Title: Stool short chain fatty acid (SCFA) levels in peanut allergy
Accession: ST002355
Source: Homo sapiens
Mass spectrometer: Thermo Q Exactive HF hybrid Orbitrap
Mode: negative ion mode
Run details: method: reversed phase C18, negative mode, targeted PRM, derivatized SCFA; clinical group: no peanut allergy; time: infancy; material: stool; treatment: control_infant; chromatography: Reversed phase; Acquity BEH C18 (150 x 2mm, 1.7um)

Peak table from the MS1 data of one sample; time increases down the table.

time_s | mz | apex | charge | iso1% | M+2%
594 | 415.011 | 1.1e4 | - | - | -
594 | 384.082 | 8.9e3 | - | - | -
594 | 356.924 | 6.0e3 | - | - | -
594 | 204.956 | 5.7e3 | - | - | -
594 | 323.901 | 5.7e3 | - | - | -
594 | 316.897 | 5.5e3 | - | - | -
594 | 404.982 | 5.2e3 | - | - | -
594 | 458.862 | 5.1e3 | - | - | -
595 | 316.094 | 1.6e4 | - | - | -
595 | 388.025 | 1.2e4 | - | - | -
595 | 159.981 | 6.9e3 | - | - | -
595 | 269.140 | 6.3e3 | - | - | -
595 | 180.923 | 5.6e3 | - | - | -
595 | 153.932 | 5.3e3 | - | - | -
595 | 370.014 | 4.9e3 | - | - | -
595 | 361.985 | 6.1e3 | - | - | -
595 | 214.107 | 5.2e3 | - | - | -
595 | 320.871 | 4.8e3 | - | - | -
595 | 322.893 | 4.8e3 | - | - | -
596 | 329.143 | 7.1e3 | - | - | -
596 | 406.064 | 7.1e3 | - | - | -
596 | 463.139 | 6.2e3 | - | - | -
596 | 265.031 | 5.7e3 | - | - | -
596 | 345.902 | 5.3e3 | - | - | -
596 | 180.812 | 5.0e3 | - | - | -
596 | 179.902 | 4.9e3 | - | - | -
596 | 180.929 | 7.3e3 | - | - | -
596 | 235.992 | 6.9e3 | - | - | -
596 | 219.950 | 6.0e3 | - | - | -
596 | 325.112 | 5.3e3 | - | - | -
596 | 327.127 | 1.9e4 | - | - | -
596 | 439.141 | 9.7e3 | - | - | -
596 | 171.831 | 7.2e3 | - | - | -
596 | 287.906 | 6.4e3 | - | - | -
596 | 266.910 | 6.0e3 | - | - | -
596 | 328.184 | 5.7e3 | - | - | -
596 | 168.029 | 5.2e3 | - | - | -
596 | 236.887 | 4.9e3 | - | - | -
596 | 235.861 | 9.1e3 | - | - | -
597 | 325.166 | 1.7e4 | - | - | -
597 | 471.164 | 7.1e3 | - | - | -
597 | 381.192 | 1.0e4 | - | - | -
597 | 273.171 | 6.6e3 | - | - | -
598 | 171.831 | 7.0e3 | - | - | -
598 | 431.229 | 6.5e3 | - | - | -
598 | 379.177 | 9.1e3 | - | - | -
598 | 254.906 | 5.6e3 | - | - | -
598 | 174.914 | 1.2e4 | - | - | -
598 | 226.029 | 7.8e3 | - | - | -
598 | 411.855 | 5.3e3 | - | - | -
598 | 360.858 | 4.9e3 | - | - | -
598 | 308.125 | 7.3e3 | - | - | -
598 | 292.871 | 5.5e3 | - | - | -
598 | 190.888 | 5.3e3 | - | - | -
599 | 385.133 | 1.2e4 | - | - | -
599 | 379.120 | 6.8e3 | - | - | -
599 | 257.176 | 5.7e3 | - | - | -
599 | 324.943 | 5.4e3 | - | - | -
599 | 168.948 | 4.8e3 | - | - | -
599 | 367.147 | 5.0e3 | - | - | -
599 | 345.864 | 6.1e3 | - | - | -
599 | 154.014 | 5.5e3 | - | - | -
599 | 282.954 | 5.3e3 | - | - | -
599 | 367.907 | 5.6e3 | - | - | -
600 | 437.849 | 6.7e3 | - | - | -
600 | 294.886 | 5.8e3 | - | - | -
600 | 382.862 | 4.9e3 | - | - | -
600 | 313.175 | 4.8e3 | - | - | -
600 | 215.092 | 5.5e3 | - | - | -
600 | 468.897 | 6.0e3 | - | - | -
601 | 331.080 | 1.2e4 | - | - | -
601 | 204.956 | 5.2e3 | - | - | -
601 | 171.831 | 7.7e3 | - | - | -
601 | 165.055 | 5.4e3 | - | - | -
601 | 455.143 | 4.9e3 | - | - | -
601 | 399.172 | 6.1e3 | - | - | -
601 | 159.938 | 4.7e3 | - | - | -
601 | 375.182 | 1.4e4 | - | - | -
601 | 397.164 | 8.8e3 | - | - | -
601 | 319.114 | 7.7e3 | - | - | -
601 | 432.866 | 5.8e3 | - | - | -
601 | 243.956 | 5.2e3 | - | - | -
601 | 187.873 | 5.2e3 | - | - | -
602 | 345.156 | 2.0e4 | - | - | -
602 | 399.001 | 7.7e3 | - | - | -
602 | 172.830 | 6.1e3 | - | - | -
602 | 383.208 | 5.4e3 | - | - | -
602 | 345.171 | 8.2e3 | - | - | -
602 | 160.915 | 6.9e3 | - | - | -
602 | 385.939 | 6.3e3 | - | - | -
603 | 353.201 | 1.1e4 | - | - | -
603 | 268.869 | 5.8e3 | - | - | -
603 | 200.919 | 5.5e3 | - | - | -
603 | 488.829 | 4.7e3 | - | - | -
603 | 187.133 | 5.1e3 | - | - | -
604 | 367.136 | 1.4e4 | - | - | -
604 | 256.939 | 9.5e3 | - | - | -
604 | 255.106 | 7.5e3 | - | - | -
604 | 373.150 | 5.3e3 | - | - | -
604 | 219.845 | 4.9e3 | - | - | -
604 | 337.889 | 4.8e3 | - | - | -
604 | 166.926 | 4.8e3 | - | - | -
604 | 190.948 | 2.1e4 | - | - | -
604 | 235.990 | 9.3e3 | - | - | -
604 | 171.831 | 9.1e3 | - | - | -
604 | 255.033 | 5.1e3 | - | - | -
604 | 411.134 | 5.1e3 | - | - | -
605 | 274.886 | 5.6e3 | - | - | -
605 | 249.905 | 5.6e3 | - | - | -
605 | 210.096 | 2.1e4 | - | - | -
605 | 443.169 | 9.8e3 | - | - | -
605 | 445.084 | 7.2e3 | - | - | -
605 | 258.936 | 5.6e3 | - | - | -
605 | 256.102 | 4.8e3 | - | - | -
605 | 297.065 | 9.1e3 | - | - | -
605 | 174.915 | 6.5e3 | - | - | -
605 | 235.863 | 5.1e3 | - | - | -
606 | 381.136 | 1.9e4 | - | - | -
606 | 365.889 | 6.0e3 | - | - | -
606 | 480.272 | 5.2e3 | - | - | -
606 | 323.901 | 6.2e3 | - | - | -
606 | 215.930 | 2.0e4 | - | - | -
606 | 484.221 | 1.6e4 | 1 | 25 | -
606 | 174.996 | 1.1e4 | - | - | -
606 | 438.215 | 9.8e3 | - | - | -
606 | 257.176 | 5.2e3 | - | - | -
606 | 181.931 | 5.1e3 | - | - | -
607 | 217.928 | 2.0e4 | - | - | -
607 | 288.954 | 6.5e3 | - | - | -
607 | 156.895 | 5.8e3 | - | - | -
607 | 171.102 | 5.7e3 | - | - | -
607 | 395.130 | 6.4e3 | - | - | -
607 | 246.073 | 5.0e3 | - | - | -
607 | 192.945 | 4.7e3 | - | - | -
607 | 297.061 | 1.7e4 | - | - | -
607 | 342.822 | 1.3e4 | - | - | -
607 | 180.929 | 6.8e3 | - | - | -
607 | 253.904 | 6.1e3 | - | - | -
608 | 165.043 | 1.7e4 | - | - | -
608 | 338.826 | 1.5e4 | - | - | -
608 | 339.145 | 9.0e3 | - | - | -
608 | 381.115 | 6.2e3 | - | - | -
608 | 236.887 | 5.3e3 | - | - | -
608 | 222.911 | 5.1e3 | - | - | -
608 | 227.042 | 1.8e4 | - | - | -
608 | 357.155 | 9.0e3 | - | - | -
608 | 257.140 | 6.9e3 | - | - | -
608 | 462.207 | 6.4e3 | - | - | -
608 | 385.939 | 5.6e3 | - | - | -
608 | 159.938 | 5.5e3 | - | - | -
608 | 225.915 | 4.8e3 | - | - | -
608 | 267.887 | 4.8e3 | - | - | -
608 | 330.085 | 2.5e4 | - | - | -
608 | 341.095 | 1.1e4 | - | - | -
608 | 342.948 | 8.9e3 | - | - | -
608 | 368.114 | 8.3e3 | - | - | -
608 | 393.081 | 6.6e3 | - | - | -
608 | 283.101 | 6.1e3 | - | - | -
608 | 369.906 | 7.0e3 | - | - | -
608 | 356.115 | 6.9e3 | - | - | -
608 | 324.943 | 5.9e3 | - | - | -
608 | 491.087 | 5.6e3 | - | - | -
608 | 203.023 | 5.2e3 | - | - | -
608 | 166.014 | 5.0e3 | - | - | -
608 | 311.834 | 4.7e3 | - | - | -
609 | 423.146 | 1.4e4 | - | - | -
609 | 171.831 | 6.8e3 | - | - | -
609 | 322.904 | 5.3e3 | - | - | -
609 | 230.909 | 5.1e3 | - | - | -
609 | 371.190 | 1.0e4 | - | - | -
609 | 269.140 | 8.3e3 | - | - | -
609 | 288.901 | 5.8e3 | - | - | -
609 | 387.115 | 4.9e3 | - | - | -
609 | 343.122 | 2.1e4 | - | - | -
609 | 297.244 | 2.0e4 | - | - | -
609 | 361.955 | 1.4e4 | - | - | -
609 | 363.953 | 9.2e3 | - | - | -
609 | 164.009 | 5.0e3 | - | - | -
610 | 299.186 | 8.6e3 | - | - | -
610 | 193.932 | 7.3e3 | - | - | -
610 | 463.139 | 6.0e3 | - | - | -
610 | 180.930 | 5.1e3 | - | - | -
610 | 458.862 | 5.0e3 | - | - | -
610 | 396.155 | 6.3e3 | - | - | -
610 | 379.922 | 6.2e3 | - | - | -
610 | 210.983 | 5.6e3 | - | - | -
610 | 339.127 | 1.6e4 | - | - | -
611 | 181.016 | 6.8e3 | - | - | -
611 | 282.950 | 7.0e3 | - | - | -
611 | 444.891 | 6.6e3 | - | - | -
611 | 277.906 | 4.9e3 | - | - | -
611 | 309.171 | 1.0e4 | - | - | -
611 | 214.107 | 5.9e3 | - | - | -
611 | 433.837 | 5.8e3 | - | - | -
611 | 295.882 | 5.0e3 | - | - | -
611 | 289.091 | 1.8e4 | - | - | -
612 | 347.148 | 1.0e4 | - | - | -
612 | 310.157 | 5.9e3 | - | - | -
612 | 154.014 | 4.9e3 | - | - | -
612 | 166.926 | 4.9e3 | - | - | -
